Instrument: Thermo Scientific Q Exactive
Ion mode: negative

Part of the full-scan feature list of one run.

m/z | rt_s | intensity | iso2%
269.067 | 136 | 4.0e5 | -
135.971 | 136 | 3.9e5 | -
363.254 | 136 | 3.9e5 | -
467.374 | 136 | 1.6e6 | -
306.243 | 136 | 7.7e5 | -
511.401 | 136 | 5.1e5 | -
523.400 | 136 | 4.6e5 | -
323.296 | 136 | 4.3e5 | -
439.270 | 136 | 3.7e5 | -
629.458 | 136 | 3.4e5 | -
403.160 | 136 | 3.3e5 | -
363.210 | 136 | 1.1e6 | -
281.103 | 136 | 7.2e5 | -
367.322 | 136 | 6.9e5 | -
593.551 | 136 | 6.6e5 | -
369.119 | 136 | 5.5e5 | -
407.317 | 136 | 5.0e5 | -
495.333 | 136 | 4.1e5 | -
211.028 | 136 | 4.1e5 | -
654.303 | 136 | 4.1e5 | -
427.234 | 136 | 3.7e5 | -
438.366 | 136 | 3.4e5 | -
609.488 | 137 | 1.7e6 | -
288.114 | 137 | 1.4e6 | -
246.008 | 137 | 1.4e6 | -
314.975 | 137 | 1.3e6 | -
399.221 | 137 | 1.2e6 | -
327.039 | 137 | 1.1e6 | -
172.991 | 137 | 9.7e5 | -
591.536 | 137 | 9.4e5 | -
515.305 | 137 | 6.5e5 | -
469.390 | 137 | 6.0e5 | -
605.457 | 137 | 5.8e5 | -
615.535 | 137 | 5.4e5 | -
288.609 | 137 | 4.3e5 | -
479.374 | 137 | 2.1e5 | -
613.521 | 137 | 1.4e6 | -
421.227 | 137 | 1.1e6 | -
322.184 | 137 | 8.6e5 | -
354.310 | 137 | 7.3e5 | -
203.002 | 137 | 6.8e5 | -
284.451 | 137 | 6.8e5 | -
315.233 | 137 | 6.6e5 | -
509.385 | 137 | 6.3e5 | -
73.250 | 137 | 6.3e5 | -
801.492 | 137 | 5.9e5 | -
396.320 | 137 | 5.9e5 | -
385.236 | 137 | 5.8e5 | -
263.131 | 137 | 5.0e5 | -
481.390 | 137 | 5.0e5 | -
230.013 | 137 | 5.0e5 | -
255.993 | 137 | 4.4e5 | -
452.347 | 137 | 4.3e5 | -
353.161 | 137 | 4.2e5 | -
347.134 | 137 | 3.9e5 | -
375.311 | 137 | 3.0e5 | -
511.327 | 137 | 2.1e5 | -
279.380 | 137 | 1.3e6 | -
380.255 | 137 | 5.7e5 | -
320.169 | 137 | 5.1e5 | -
379.286 | 137 | 4.8e5 | -
124.991 | 137 | 4.3e5 | -
483.405 | 137 | 4.3e5 | -
366.271 | 137 | 2.3e5 | -
385.114 | 137 | 2.3e5 | -
255.360 | 138 | 1.6e6 | -
265.148 | 138 | 1.3e6 | -
304.065 | 138 | 8.0e5 | -
451.343 | 138 | 7.9e5 | -
283.630 | 138 | 5.3e5 | -
397.151 | 138 | 4.7e5 | -
286.604 | 138 | 1.2e6 | -
84.951 | 138 | 1.0e6 | -
337.275 | 138 | 8.6e5 | -
96.960 | 138 | 7.8e5 | -
480.279 | 138 | 6.8e5 | -
282.899 | 138 | 6.7e5 | -
465.323 | 138 | 5.8e5 | -
70.943 | 138 | 2.1e5 | -
82.954 | 138 | 1.7e6 | -
194.906 | 138 | 1.2e6 | -
168.067 | 138 | 1.1e6 | -
345.282 | 138 | 9.2e5 | -
112.972 | 138 | 7.1e5 | -
297.063 | 138 | 6.0e5 | -
525.416 | 138 | 5.5e5 | -
295.082 | 138 | 4.9e5 | -
95.952 | 138 | 4.7e5 | -
289.121 | 139 | 1.5e6 | -
319.242 | 139 | 1.1e6 | -
257.067 | 139 | 1.0e6 | -
327.424 | 139 | 5.8e5 | -
581.551 | 139 | 4.2e5 | -
381.301 | 139 | 1.7e6 | -
446.328 | 139 | 1.2e6 | -
233.013 | 139 | 8.2e5 | -
273.062 | 139 | 7.8e5 | -
182.046 | 139 | 7.6e5 | -
116.929 | 139 | 7.3e5 | -
439.379 | 139 | 6.0e5 | -
300.190 | 139 | 5.3e5 | -
437.291 | 139 | 5.2e5 | -
345.292 | 139 | 4.8e5 | -
327.109 | 139 | 1.5e6 | -
541.510 | 139 | 1.4e6 | -
365.269 | 139 | 1.4e6 | -
403.197 | 139 | 1.3e6 | -
253.108 | 139 | 1.2e6 | -
388.156 | 139 | 1.1e6 | -
439.343 | 139 | 1.1e6 | -
375.221 | 139 | 7.9e5 | -
282.154 | 139 | 7.8e5 | -
410.300 | 139 | 7.4e5 | -
348.203 | 139 | 6.7e5 | -
357.119 | 139 | 6.5e5 | -
385.150 | 139 | 6.1e5 | -
251.201 | 139 | 5.6e5 | -
268.998 | 139 | 4.4e5 | -
429.177 | 139 | 4.4e5 | -
271.082 | 140 | 1.6e6 | -
395.317 | 140 | 1.5e6 | -
341.125 | 140 | 1.4e6 | -
254.623 | 140 | 1.2e6 | -
275.045 | 140 | 1.1e6 | -
656.425 | 140 | 7.4e5 | -
303.030 | 140 | 6.5e5 | -
225.113 | 140 | 6.5e5 | -
199.025 | 140 | 6.2e5 | -
293.248 | 140 | 6.2e5 | -
317.250 | 140 | 5.6e5 | -
525.489 | 140 | 5.4e5 | -
495.333 | 140 | 5.3e5 | -
355.322 | 140 | 5.2e5 | -
445.208 | 140 | 4.8e5 | -
355.103 | 140 | 4.5e5 | -
193.123 | 140 | 3.9e5 | -
254.221 | 140 | 1.7e6 | -
413.328 | 140 | 9.2e5 | -
553.520 | 140 | 8.6e5 | -
281.068 | 140 | 8.3e5 | -
231.051 | 140 | 7.2e5 | -
481.353 | 140 | 7.2e5 | -
377.236 | 140 | 7.2e5 | -
275.202 | 140 | 6.3e5 | -
481.317 | 140 | 5.4e5 | -
351.221 | 140 | 1.5e6 | -
409.296 | 140 | 1.5e6 | -
427.344 | 140 | 1.2e6 | -
313.093 | 140 | 8.0e5 | -
126.905 | 140 | 7.7e5 | -
339.109 | 140 | 7.6e5 | -
280.138 | 140 | 5.8e5 | -
358.232 | 140 | 5.1e5 | -
383.135 | 140 | 5.0e5 | -
309.097 | 140 | 4.6e5 | -
557.458 | 140 | 4.5e5 | -
488.323 | 140 | 4.5e5 | -
440.310 | 140 | 3.9e5 | -
325.275 | 140 | 1.6e6 | -
655.422 | 140 | 1.5e6 | -
425.291 | 140 | 1.1e6 | -
411.312 | 140 | 9.2e5 | -
469.354 | 140 | 7.7e5 | -
259.155 | 140 | 7.4e5 | -
483.369 | 140 | 6.9e5 | -
453.395 | 140 | 6.8e5 | -
187.098 | 140 | 6.6e5 | -
331.104 | 140 | 6.2e5 | -
248.080 | 140 | 5.6e5 | -
271.256 | 140 | 5.2e5 | -
249.186 | 140 | 4.9e5 | -
287.222 | 140 | 4.9e5 | -
437.328 | 140 | 4.5e5 | -
314.206 | 140 | 4.5e5 | -
281.095 | 141 | 1.4e6 | -
303.061 | 141 | 1.3e6 | -
426.331 | 141 | 1.2e6 | -
201.150 | 141 | 1.1e6 | -
341.306 | 141 | 9.7e5 | -
919.562 | 141 | 8.2e5 | -
301.239 | 141 | 6.5e5 | -
287.078 | 141 | 6.2e5 | -
345.119 | 141 | 6.0e5 | -
384.312 | 141 | 5.5e5 | -
453.358 | 141 | 5.5e5 | -
337.275 | 141 | 4.6e5 | -
280.085 | 141 | 4.6e5 | -
251.013 | 141 | 4.2e5 | -
395.244 | 141 | 1.2e6 | -
337.239 | 141 | 1.2e6 | -
317.160 | 141 | 1.2e6 | -
283.423 | 141 | 1.1e6 | -
423.312 | 141 | 1.0e6 | -
891.530 | 141 | 6.4e5 | -
107.050 | 141 | 6.0e5 | -
299.222 | 141 | 5.7e5 | -
243.051 | 141 | 4.4e5 | -
413.145 | 141 | 4.2e5 | -
121.031 | 141 | 3.3e5 | -
163.040 | 141 | 1.3e6 | -
